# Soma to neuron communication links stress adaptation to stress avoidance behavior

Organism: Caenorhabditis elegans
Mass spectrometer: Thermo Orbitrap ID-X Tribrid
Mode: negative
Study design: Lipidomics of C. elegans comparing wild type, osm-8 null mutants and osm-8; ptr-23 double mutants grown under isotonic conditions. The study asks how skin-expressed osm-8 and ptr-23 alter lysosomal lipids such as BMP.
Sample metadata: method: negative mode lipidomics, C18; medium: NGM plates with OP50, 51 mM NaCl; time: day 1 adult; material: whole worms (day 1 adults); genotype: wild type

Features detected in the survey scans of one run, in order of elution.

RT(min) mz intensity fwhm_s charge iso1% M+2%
10.75 737.5121 1.1e5 8 - - -
10.75 330.1638 6.1e4 52 - - -
10.75 261.1706 5.2e4 38 - - -
10.77 744.5179 2.3e5 11 1 47 -
10.77 383.1708 7.8e4 108 - - -
10.77 314.0098 6.8e4 40 - - -
10.77 1471.0570 6.0e4 6 - - -
10.77 469.3168 5.2e4 82 - - -
10.77 573.2914 5.1e4 21 - - -
10.80 747.5172 1.3e5 11 1 56 54
10.80 820.5105 1.0e5 6 - - -
10.80 664.3969 5.8e4 6 - - -
10.82 770.5331 4.0e5 11 1 52 -
10.82 898.5772 1.2e5 11 1 49 -
10.82 456.4055 9.7e4 8 - - -
10.82 389.2905 5.8e4 96 - - -
10.85 380.3531 9.9e4 8 - - -
10.85 1490.0218 5.2e4 6 - - -
10.87 600.5206 1.3e5 6 - - -
10.87 778.5596 1.1e5 9 - - -
10.87 401.2904 5.4e4 26 - - -
10.90 543.2809 5.3e4 90 - - -
10.90 818.5332 5.3e4 6 - - -
10.93 832.5098 2.6e5 9 1 47 -
10.93 750.5422 9.6e4 6 - - -
10.93 784.5488 7.6e4 20 - - -
10.93 561.3279 5.9e4 47 - - -
10.93 301.0927 5.8e4 203 - - -
10.95 840.5747 4.8e5 11 1 51 15
10.95 591.3022 6.1e4 280 - - -
10.95 411.2021 5.7e4 78 - - -
10.95 416.2004 5.2e4 17 - - -
10.98 598.5050 1.1e5 8 - - -
10.98 948.5926 8.7e4 8 - - -
10.98 538.4835 7.1e4 8 - - -
10.98 346.1586 5.2e4 49 - - -
11.00 425.3997 2.1e5 9 1 33 -
11.00 824.5438 1.2e5 11 1 66 -
11.00 651.2513 8.3e4 24 - - -
11.03 700.3236 3.2e5 14 1 32 -
11.05 778.5383 2.9e5 8 1 45 19
11.05 716.5230 2.3e5 11 1 42 -
11.05 804.5533 1.8e5 11 1 61 -
11.05 744.5543 7.4e4 11 - - -
11.05 483.3688 5.3e4 58 - - -
11.05 409.2956 5.3e4 87 - - -
11.08 699.4963 2.5e5 9 - - -
11.08 864.5749 2.3e5 9 1 56 -
11.10 960.5931 2.2e5 14 1 51 -
11.10 409.3320 5.5e4 91 - - -
11.13 478.2736 5.2e4 24 - - -
11.15 664.3965 3.3e5 9 1 42 -
11.15 657.4732 2.1e5 8 1 37 -
11.15 846.5256 5.9e4 6 - - -
11.15 393.2127 5.1e4 59 - - -
11.18 662.4764 4.0e5 9 1 39 -
11.18 812.5438 2.0e5 12 1 55 -
11.18 481.4259 8.6e4 8 - - -
11.18 395.3163 5.4e4 84 - - -
11.18 281.1757 5.3e4 104 - - -
11.20 936.5933 1.3e5 9 1 57 -
11.20 720.4968 9.0e4 6 - - -
11.20 451.2182 5.3e4 72 - - -
11.20 744.5177 5.2e4 8 - - -
11.23 898.5778 9.7e4 6 - - -
11.26 836.5437 1.2e5 9 - - -
11.26 830.5817 5.2e4 12 - - -
11.28 778.5596 4.6e5 9 1 52 -
11.28 746.5127 4.5e5 9 1 49 14
11.28 742.5388 3.5e5 11 1 51 -
11.28 683.4889 1.9e5 11 1 50 -
11.28 775.5960 1.8e5 9 1 59 -
11.28 740.5238 7.3e4 8 - - -
11.31 832.5100 7.3e4 9 - - -
11.31 416.2004 5.2e4 26 - - -
11.33 563.4679 1.7e5 14 1 39 -
11.36 1472.0700 1.6e5 17 1 69 37
11.36 796.5488 8.0e4 11 - - -
11.38 651.2516 7.7e4 9 - - -
11.38 331.2125 5.6e4 65 - - -
11.41 757.5017 2.2e5 11 1 53 -
11.43 770.5331 1.8e5 9 1 42 -
11.43 924.5935 1.7e5 15 1 51 -
11.43 408.3844 6.4e4 6 - - -
11.46 587.4892 2.2e5 8 1 33 -
11.46 886.5782 7.9e4 12 - - -
11.46 267.1601 6.1e4 32 - - -
11.46 258.1062 5.7e4 11 - - -
11.48 353.3422 3.2e5 9 1 33 -
11.48 507.2445 5.6e4 73 - - -
11.48 402.2211 5.3e4 15 - - -
11.51 758.5332 2.4e5 9 1 44 -
11.51 808.5490 2.0e5 9 1 51 -
11.51 315.2176 6.4e4 250 - - -
11.53 478.2373 6.4e4 131 - - -
11.53 591.3386 6.0e4 97 - - -
11.53 796.5106 6.0e4 11 - - -
11.53 784.5489 5.2e4 6 - - -
11.56 790.5385 1.7e5 11 1 46 -
11.56 761.5330 1.3e5 11 1 52 -
11.56 824.5440 8.9e4 8 - - -
11.56 424.3793 6.7e4 6 - - -
11.56 439.3062 5.7e4 46 - - -
11.56 420.2317 5.5e4 75 - - -
11.56 497.3844 5.3e4 17 - - -
11.59 898.5780 1.8e5 12 1 64 -
11.59 802.5597 9.9e4 9 1 58 -
11.59 1484.0696 8.0e4 6 1 127 85
11.59 571.5308 7.9e4 6 - - -
11.59 589.2864 5.4e4 9 - - -
11.61 880.6062 4.1e5 23 1 57 20
11.61 676.4917 1.6e5 9 - - -
11.64 774.5281 1.4e5 9 1 52 -
11.64 391.2334 5.4e4 110 - - -
11.64 365.2675 5.2e4 18 - - -
11.66 555.3840 3.5e5 8 1 47 -
11.66 780.5538 2.2e5 14 1 58 -
11.66 748.5277 1.5e5 9 1 51 -
11.66 399.2021 1.4e5 676 - - -
11.66 403.2334 1.4e5 445 - - -
11.66 912.5938 1.0e5 8 - - -
11.66 436.3794 8.2e4 8 - - -
11.66 633.4732 5.6e4 11 - - -
11.66 330.1638 5.2e4 81 - - -
11.66 577.3231 5.1e4 26 - - -
11.69 788.5899 1.3e5 11 - - -
11.69 369.2280 6.1e4 267 - - -
11.69 432.9533 6.0e4 9 - - -
11.69 826.5595 5.6e4 9 - - -
11.69 774.5641 5.2e4 18 - - -
11.71 669.5307 2.7e5 8 1 42 -
11.71 742.5384 2.4e5 11 1 40 -
11.71 645.4733 2.4e5 9 1 44 -
11.71 635.5198 6.1e4 6 - - -
11.74 660.5419 5.1e5 8 1 43 -
11.74 643.5517 4.9e5 9 1 40 -
11.74 689.4950 2.8e5 9 - - -
11.74 719.5822 1.7e5 8 1 71 -
11.74 633.5226 1.4e5 6 - - -
11.74 739.5700 1.2e5 8 - - -
11.74 787.5877 1.2e5 14 - - -
11.74 743.6041 1.1e5 6 - - -
11.74 757.5286 9.2e4 6 - - -
11.74 1453.1449 8.9e4 6 - - -
11.74 936.5937 7.1e4 14 - - -
11.76 614.5360 1.6e5 6 - - -
11.76 640.5519 1.4e5 8 1 43 -
11.76 289.9926 6.3e4 37 - - -
11.79 674.5205 1.8e5 9 1 42 -
11.79 647.5023 1.5e5 8 - - -
11.79 733.5622 1.1e5 11 1 46 -
11.79 469.3531 6.7e4 477 - - -
11.81 657.5308 4.6e5 11 1 37 -
11.81 713.5120 1.8e5 11 - - -
11.81 654.5313 1.2e5 8 - - -
11.84 730.5390 2.5e5 12 1 45 -
11.84 1424.1526 1.2e5 6 1 103 -
11.84 797.6029 1.0e5 9 1 45 -
11.86 529.4471 5.4e5 8 1 36 -
11.86 810.6127 5.3e5 9 - - -
11.89 948.5931 6.3e4 11 - - -
11.89 453.3947 5.2e4 23 - - -
11.92 800.5439 4.4e5 9 1 47 -
11.92 709.5048 1.4e5 11 - - -
11.92 784.5487 5.9e4 14 - - -
11.97 671.4890 4.4e5 11 1 49 14
11.97 761.5330 2.6e5 8 1 56 23
11.97 587.4890 1.5e5 8 1 37 -
11.97 950.6083 1.1e5 11 1 77 -
11.99 424.3792 1.9e5 8 - - -
11.99 796.5101 9.5e4 6 1 44 -
11.99 387.2749 5.8e4 149 - - -
11.99 323.1499 5.4e4 27 - - -
12.02 808.5490 3.0e5 9 1 59 17
12.02 755.5420 6.7e4 6 - - -
12.02 962.6086 5.2e4 15 - - -
12.07 1456.0385 9.0e4 6 - - -
12.07 734.5125 7.4e4 8 - - -
12.07 796.5482 7.3e4 8 - - -
12.09 756.5539 2.2e5 8 1 52 -
12.09 822.5263 1.8e5 12 1 45 -
12.09 1482.0545 1.5e5 6 1 95 -
12.09 603.4481 9.8e4 8 - - -
12.09 744.5526 6.8e4 18 - - -
12.12 697.5046 3.4e5 9 - - -
12.12 522.4888 1.1e5 6 - - -
12.12 1444.0391 8.8e4 8 - - -
12.12 838.5954 6.0e4 8 - - -
12.12 545.3331 5.7e4 26 - - -
12.14 585.4849 1.5e5 6 - - -
12.14 1474.0856 1.0e5 18 1 118 -
12.14 499.3274 5.6e4 99 - - -
12.17 764.5227 4.4e5 9 1 46 -
12.17 267.1601 5.4e4 40 - - -
12.19 854.5906 3.5e5 11 - - -
12.19 780.5542 2.1e5 12 - - -
12.19 470.4213 9.2e4 6 - - -
12.19 784.5104 8.6e4 14 - - -
12.19 297.2070 8.5e4 410 - - -
12.19 844.5973 6.3e4 9 - - -
